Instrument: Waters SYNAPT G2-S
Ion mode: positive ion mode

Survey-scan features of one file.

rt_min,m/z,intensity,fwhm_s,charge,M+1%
0.57,105.963,1.1e4,12,-,-
0.57,149.953,8.2e3,12,-,-
0.57,256.855,3.8e3,20,-,-
0.90,158.097,7.4e3,16,1,14
0.90,173.079,6.5e3,16,-,-
0.90,458.126,6.1e3,16,1,19
0.90,236.168,2.7e3,16,1,16
1.97,458.902,4.4e5,17,3,65
1.97,687.849,8.3e4,17,1,32
1.97,631.307,5.1e4,17,2,60
1.97,587.791,3.8e4,26,2,56
1.97,400.124,2.2e4,12,1,19
1.97,458.127,1.4e4,12,1,24
1.97,477.209,1.4e4,17,-,-
1.97,689.351,9.0e3,16,-,-
1.97,418.135,6.5e3,12,-,-
1.97,436.146,2.5e3,12,-,-
2.03,217.105,2.1e4,16,-,-
2.03,173.079,2.5e3,12,-,-
2.11,157.084,4.3e3,29,-,-
2.11,152.057,2.5e3,21,-,-
2.17,158.097,3.3e4,21,1,12
2.26,599.298,1.1e4,25,-,-
2.26,134.045,7.4e3,17,-,-
2.26,814.325,4.1e3,17,-,-
2.26,162.128,3.6e3,33,-,-
2.32,618.299,2.2e4,26,-,-
2.32,137.988,3.2e3,242,-,-
2.40,593.289,1.2e5,16,-,-
2.40,780.347,2.8e3,42,-,-
2.46,517.149,2.1e4,12,-,-
2.46,125.060,1.0e4,17,-,-
2.46,225.110,5.5e3,25,-,-
2.53,172.112,3.1e3,43,-,-
2.53,209.115,2.7e3,93,-,-
2.61,251.126,4.7e3,54,-,-
2.61,802.380,2.6e3,30,1,58
2.67,501.513,3.2e4,12,-,-
2.67,401.212,3.1e4,12,-,-
2.67,501.263,2.9e4,17,-,-
2.67,587.286,2.2e4,30,-,-
2.67,601.637,3.3e3,26,-,-
2.75,176.144,3.2e3,59,-,-
2.90,664.314,1.1e4,16,-,-
2.96,595.970,3.2e4,12,3,97
2.96,215.126,7.3e3,47,-,-
2.96,458.235,5.3e3,26,-,-
3.02,687.333,8.6e3,21,-,-
3.02,831.111,5.1e3,12,-,-
3.02,559.283,3.6e3,47,-,-
3.10,507.285,4.2e4,12,-,-
3.10,759.923,8.6e3,12,2,77
3.10,468.938,8.4e3,17,-,-
3.16,211.145,6.3e3,24,-,-
3.16,239.126,2.7e3,130,-,-
3.39,644.672,2.9e3,21,-,-
3.45,647.675,2.3e5,12,-,-
3.45,777.210,1.1e5,12,-,-
3.45,648.009,1.1e5,12,-,-
3.45,647.342,1.0e5,12,-,-
3.45,555.294,5.5e4,12,-,-
3.45,555.437,3.8e4,12,-,-
3.45,787.392,4.5e3,16,-,-
3.45,788.193,3.9e3,24,-,-
3.59,545.293,9.5e3,21,3,100
3.59,817.434,3.2e3,16,2,65
3.65,653.665,1.4e4,17,-,-
3.65,784.198,1.3e4,17,-,-
3.65,784.396,1.0e4,17,-,-
3.65,653.831,9.8e3,17,-,-
3.65,784.598,6.8e3,29,-,-
3.65,653.331,6.5e3,24,-,-
3.87,780.793,2.3e4,16,-,-
3.87,780.592,1.7e4,21,-,-
3.87,780.995,1.6e4,24,-,-
3.87,669.837,1.4e4,17,-,-
3.87,669.669,1.3e4,21,3,73
3.87,803.402,1.2e4,29,-,-
3.87,781.194,1.0e4,24,-,-
3.87,780.395,9.1e3,24,-,-
3.87,669.500,7.0e3,24,-,-
3.87,804.002,5.2e3,26,-,-
3.93,682.342,2.7e4,21,-,-
3.93,682.174,2.1e4,29,2,55
3.93,818.408,1.7e4,21,-,-
3.93,818.809,1.4e4,21,-,-
3.93,819.010,9.5e3,21,-,-
3.93,818.209,9.1e3,29,-,-
3.93,807.206,5.5e3,21,-,-
3.93,672.838,5.3e3,24,-,-
3.93,800.000,5.1e3,24,-,-
3.93,666.834,4.9e3,24,-,-
3.93,666.666,4.5e3,24,3,94
3.93,672.671,4.2e3,24,-,-
3.93,239.089,3.8e3,17,-,-
3.93,679.173,3.8e3,25,3,65
3.93,807.003,3.6e3,24,-,-
3.93,679.337,3.3e3,26,-,-
3.93,807.406,3.2e3,29,-,-
3.93,701.350,3.1e3,24,-,-
3.99,653.831,2.4e5,12,-,-
3.99,653.664,2.3e5,12,3,84
3.99,784.396,2.2e5,12,-,-
3.99,784.196,2.0e5,12,-,-
3.99,784.596,1.8e5,12,-,-
3.99,654.165,1.1e5,12,-,-
3.99,653.497,1.1e5,12,-,-
3.99,784.797,9.8e4,12,-,-
3.99,783.995,9.6e4,12,1,49
3.99,650.829,3.0e4,21,-,-
3.99,650.662,2.6e4,24,3,74
3.99,634.660,1.6e4,34,-,-
3.99,634.493,1.4e4,21,-,-
3.99,761.391,1.4e4,25,-,-
3.99,761.189,1.3e4,34,-,-
3.99,651.163,1.3e4,29,-,-
3.99,650.495,1.2e4,38,-,-
3.99,557.854,1.1e4,16,-,-
3.99,557.997,9.6e3,34,-,-
3.99,634.326,7.7e3,34,-,-
3.99,760.990,6.5e3,34,-,-
3.99,795.582,6.4e3,34,-,-
3.99,791.782,6.4e3,16,-,-
3.99,557.711,4.4e3,38,-,-
4.08,569.317,3.3e3,41,-,-
4.22,661.337,6.1e3,13,-,-
4.22,661.137,3.6e3,13,-,-
4.36,634.834,1.8e4,16,-,-
4.36,634.585,1.4e4,16,-,-
4.36,780.393,6.5e3,25,-,-
4.36,780.793,4.5e3,16,-,-
4.42,229.142,3.1e5,25,1,9
4.42,273.168,7.9e3,29,1,17
4.42,291.112,3.8e3,29,-,-
4.48,653.995,3.0e4,16,-,-
4.48,654.329,1.6e4,16,-,-
4.48,654.661,6.6e3,37,-,-
4.56,666.835,4.4e3,25,-,-
4.62,179.064,1.3e4,17,-,-
4.62,666.668,3.1e3,37,-,-
4.70,586.315,1.3e5,17,-,-
4.70,586.566,8.7e4,17,-,-
4.70,781.417,5.8e4,17,1,15
4.70,586.816,4.6e4,17,-,-
4.70,681.353,1.1e4,17,-,-
4.70,681.186,1.1e4,13,3,105
4.70,817.422,8.5e3,17,-,-
4.70,817.623,7.1e3,17,-,-
4.70,817.222,6.5e3,21,-,-
4.70,648.345,6.0e3,12,3,103
4.70,777.211,5.5e3,20,-,-
4.70,817.824,5.4e3,17,-,-
4.70,834.629,3.6e3,22,-,-
4.70,777.814,3.2e3,17,-,-
4.70,796.398,3.0e3,22,-,-
4.76,185.115,7.9e4,21,1,9
4.76,666.844,1.0e4,21,2,88
4.76,695.690,4.8e3,17,3,127
4.76,834.827,4.2e3,17,-,-
4.76,243.031,3.8e3,24,-,-
4.76,835.029,3.7e3,24,-,-
4.76,696.190,3.4e3,17,-,-
4.84,777.199,1.1e5,12,1,6
4.84,647.666,1.0e5,12,2,58
4.84,777.400,9.1e4,12,-,-
4.84,815.005,1.2e4,12,-,-
4.84,814.806,9.8e3,12,-,-
4.84,815.206,9.7e3,12,-,-
4.84,679.339,6.3e3,16,-,-
4.84,679.170,5.8e3,12,3,83
4.84,555.433,5.1e3,16,-,-
4.84,814.604,4.1e3,21,-,-
4.84,648.840,3.3e3,21,-,-
4.84,784.590,3.0e3,16,-,-
4.90,776.999,9.6e4,12,-,-
4.90,647.500,4.7e4,16,-,-
4.90,776.799,4.5e4,16,1,69
4.90,815.404,5.1e3,17,-,-
4.90,628.820,3.4e3,25,-,-
4.90,784.790,3.3e3,21,-,-
4.90,653.994,2.8e3,21,-,-
4.90,784.991,2.7e3,25,-,-
4.90,705.350,2.6e3,16,-,-
5.04,780.793,1.3e5,17,1,4
5.04,780.593,1.1e5,17,1,11
5.04,780.994,1.0e5,17,-,-
5.04,650.829,6.9e4,17,-,-
5.04,650.662,6.3e4,17,3,87
5.04,780.392,5.6e4,17,1,47
5.04,781.194,5.5e4,17,-,-
5.04,651.163,3.2e4,17,-,-
5.04,650.494,2.8e4,17,1,28
5.04,757.587,1.1e4,21,-,-
5.04,757.787,9.4e3,17,-,-
5.04,791.377,6.3e3,21,1,28
5.04,757.987,6.3e3,17,-,-
5.04,769.203,6.3e3,13,-,-
5.04,769.002,6.0e3,13,-,-
5.04,791.576,6.0e3,13,-,-
5.04,640.836,5.9e3,17,2,52
5.04,631.658,4.9e3,21,-,-
5.04,757.387,4.9e3,17,1,38
5.04,791.777,3.8e3,22,-,-
5.04,788.381,3.8e3,37,-,-
5.04,791.177,3.6e3,21,-,-
5.04,659.650,3.2e3,25,-,-
5.04,657.151,2.6e3,21,-,-
5.10,760.360,8.7e4,22,-,-
5.24,723.864,1.1e4,20,-,-
5.24,650.344,7.6e3,12,-,-
5.24,724.366,4.8e3,16,-,-
5.32,647.842,3.1e3,20,-,-
5.38,714.706,2.4e5,12,-,-
5.38,714.539,1.9e5,12,3,102
5.38,715.039,1.3e5,12,-,-
5.38,714.371,8.6e4,17,1,41
5.38,612.748,6.9e4,12,-,-
5.38,612.892,5.7e4,12,-,-
5.38,612.605,5.2e4,12,-,-
5.38,613.035,3.6e4,12,-,-
5.38,612.461,2.4e4,12,-,-
5.38,658.336,2.8e3,20,-,-
5.52,784.188,4.9e3,33,-,-
5.52,653.660,4.4e3,30,-,-
5.52,784.589,4.3e3,24,-,-
5.58,479.246,2.8e3,17,-,-
5.67,780.593,1.5e4,17,-,-
5.67,780.993,1.3e4,17,-,-
5.67,258.150,1.3e4,192,1,17
5.67,745.360,1.0e4,35,-,-
5.67,650.662,7.9e3,12,-,-
5.67,468.255,2.7e3,21,-,-
5.73,714.866,4.2e5,12,-,-
5.73,714.698,3.5e5,17,3,105
5.73,715.201,2.5e5,12,-,-
5.73,612.887,5.6e4,12,-,-
5.73,613.031,4.6e4,16,-,-
5.73,613.171,3.4e4,21,-,-
5.73,648.000,3.4e4,17,-,-
5.73,777.399,3.2e4,17,-,-
5.73,777.601,3.1e4,26,-,-
5.73,777.802,2.6e4,21,-,-
5.73,777.196,2.4e4,17,-,-
5.73,711.699,1.2e4,26,3,113
5.73,712.199,1.2e4,17,-,-
5.73,776.995,1.0e4,21,-,-
5.81,755.371,2.2e5,16,1,11
5.81,755.120,1.4e5,25,2,132
5.81,797.907,4.2e4,12,-,-
5.81,798.074,3.3e4,12,-,-
5.81,721.882,2.1e4,30,-,-
5.81,798.241,2.0e4,21,-,-
5.81,798.410,2.0e4,26,-,-
5.81,696.354,1.6e4,16,2,52
5.81,684.352,1.3e4,18,-,-
5.81,807.405,1.1e4,35,3,89
5.81,835.223,1.1e4,30,-,-
5.81,834.421,8.2e3,30,2,59
5.81,807.578,8.1e3,26,-,-
5.81,831.417,3.9e3,69,-,-
5.87,835.422,1.1e4,30,-,-
5.87,479.277,6.4e3,26,-,-
5.87,158.097,4.6e3,59,-,-
5.87,800.402,4.0e3,33,-,-
5.94,236.168,2.7e5,25,1,15
5.94,104.071,9.4e4,21,-,-
5.94,750.549,5.9e4,16,-,-
5.94,751.366,3.0e4,16,-,-
5.94,171.120,1.8e4,21,-,-
5.94,849.037,1.2e4,30,-,-
5.94,780.390,8.5e3,51,-,-
5.94,770.387,3.3e3,35,-,-
6.02,748.381,1.7e5,13,-,-
6.02,748.881,4.8e4,21,-,-
6.02,746.001,1.3e4,25,-,-
6.02,834.760,5.2e3,39,-,-
6.02,792.971,3.9e3,16,-,-
6.08,810.493,1.7e4,13,1,66
6.08,809.222,1.6e4,13,-,-
6.08,809.405,1.4e4,27,-,-
6.08,133.086,6.1e3,44,-,-
6.08,836.422,5.8e3,30,-,-
6.08,842.418,4.0e3,21,-,-
6.17,810.855,2.9e4,18,-,-
6.17,848.384,2.3e4,23,-,-
6.17,847.788,2.3e4,21,-,-
6.17,810.585,2.0e4,13,-,-
6.17,810.675,2.0e4,13,-,-
6.17,809.311,1.9e4,13,-,-
6.17,846.835,1.4e4,23,-,-
6.17,849.837,1.3e4,34,-,-
6.17,810.975,1.3e4,23,-,-
6.17,846.925,9.8e3,18,-,-
6.17,811.407,8.3e3,27,-,-
6.17,812.845,7.8e3,26,-,-
6.17,812.058,6.8e3,14,-,-
6.17,812.141,6.7e3,18,-,-
6.17,822.453,4.8e3,30,-,-
6.23,813.842,8.1e3,39,-,-
6.23,848.963,8.1e3,18,-,-
6.23,813.104,8.0e3,13,-,-
6.59,625.851,7.0e3,26,2,110
6.59,750.871,2.8e3,52,-,-
6.59,715.034,2.6e3,52,-,-
6.67,780.795,2.8e3,73,-,-
6.67,206.191,2.7e3,25,-,-
6.73,366.139,8.3e3,18,-,-
6.73,204.087,3.1e3,18,-,-
6.73,267.157,2.9e3,44,-,-
6.82,542.170,1.4e4,16,1,23
6.88,309.204,6.4e3,107,1,20
6.88,427.266,4.5e3,21,-,-
6.88,347.183,3.3e3,77,-,-
6.88,281.173,2.9e3,60,-,-
6.88,279.157,2.6e3,68,-,-
6.94,574.308,6.8e3,21,-,-
6.94,251.162,4.7e3,65,-,-
6.94,340.230,3.6e3,47,-,-
6.94,267.194,2.6e3,98,-,-
6.94,295.188,2.6e3,65,-,-
7.02,265.178,5.8e3,68,-,-
7.02,293.173,2.8e3,68,-,-
7.02,323.183,2.7e3,60,-,-
7.09,353.230,3.3e4,17,1,19
7.09,307.188,6.9e3,77,-,-
7.09,279.193,5.1e3,68,1,20
7.17,261.110,4.1e4,12,-,-
7.17,755.370,7.6e3,119,-,-
7.17,263.162,4.6e3,81,-,-
7.17,181.123,4.0e3,30,-,-
7.17,305.173,3.5e3,77,-,-
7.17,249.147,3.3e3,68,-,-
7.23,213.146,1.5e4,22,-,-
7.23,351.214,9.6e3,73,1,20
7.23,158.097,7.3e3,116,1,15
7.23,229.141,3.6e3,98,-,-
7.23,715.198,2.8e3,107,3,72
7.31,335.219,2.5e4,98,1,18
7.31,349.199,6.6e3,77,1,26
7.31,141.959,4.8e3,163,-,-
7.31,234.222,2.8e3,42,-,-
7.38,250.178,5.4e4,12,-,-
7.38,151.112,1.3e4,21,-,-
7.38,333.204,1.1e4,105,1,22
7.38,175.149,6.4e3,17,-,-
7.38,193.159,6.0e3,21,-,-
7.38,211.170,2.6e3,17,-,-
7.44,295.226,9.0e3,102,-,-
7.44,158.154,8.6e3,26,-,-
7.44,385.238,5.8e3,63,-,-
7.44,383.222,4.5e3,72,-,-
7.44,275.162,4.0e3,30,-,-
7.52,113.964,1.3e4,166,-,-
7.52,327.235,4.7e3,107,1,32
7.52,351.193,4.2e3,86,-,-
7.52,238.253,3.1e3,42,-,-
7.52,345.244,2.6e3,124,-,-
7.58,356.256,4.7e3,42,1,29
7.58,253.217,3.2e3,86,-,-
7.67,348.293,5.0e3,42,1,37
7.67,343.228,3.5e3,140,-,-
7.67,278.248,2.6e3,30,-,-
7.67,411.271,2.6e3,26,-,-
7.73,350.254,1.1e6,21,1,24
7.73,171.120,5.6e4,26,1,15
7.73,218.157,4.9e4,26,1,15
7.73,372.236,1.2e4,30,1,33
7.73,277.178,5.9e3,81,-,-
7.73,311.221,3.1e3,116,-,-
7.73,262.253,2.8e3,37,-,-
7.81,171.139,1.4e4,16,-,-
7.81,346.168,1.0e4,72,-,-
7.81,423.235,4.5e3,21,-,-
7.81,376.324,2.6e3,46,-,-
7.87,399.303,1.2e4,43,1,27
7.87,179.144,3.4e3,68,-,-
7.87,137.133,2.9e3,38,-,-
7.93,291.194,1.3e4,98,1,18
7.93,266.285,8.6e3,33,1,19
7.93,387.251,5.6e3,16,-,-
7.93,219.138,3.5e3,17,-,-
7.93,237.185,2.7e3,82,-,-
8.02,337.235,2.8e4,21,1,18
8.02,251.201,6.8e3,84,1,19
8.02,337.214,6.3e3,63,1,24
8.02,221.153,4.6e3,68,-,-
8.02,307.225,4.0e3,86,-,-
8.02,284.295,3.1e3,52,-,-
8.02,235.168,3.1e3,84,-,-
8.08,323.256,1.5e4,63,1,20
8.08,407.241,3.6e3,21,-,-
8.08,186.119,2.7e3,59,-,-
8.16,268.300,7.8e4,26,-,-
8.16,286.311,6.1e4,26,1,19
8.16,294.316,9.7e3,33,1,27
8.16,439.357,7.9e3,17,-,-
8.16,249.184,4.2e3,77,-,-
8.16,811.431,3.1e3,26,-,-
8.16,191.180,2.9e3,30,-,-
8.16,306.279,2.8e3,33,-,-
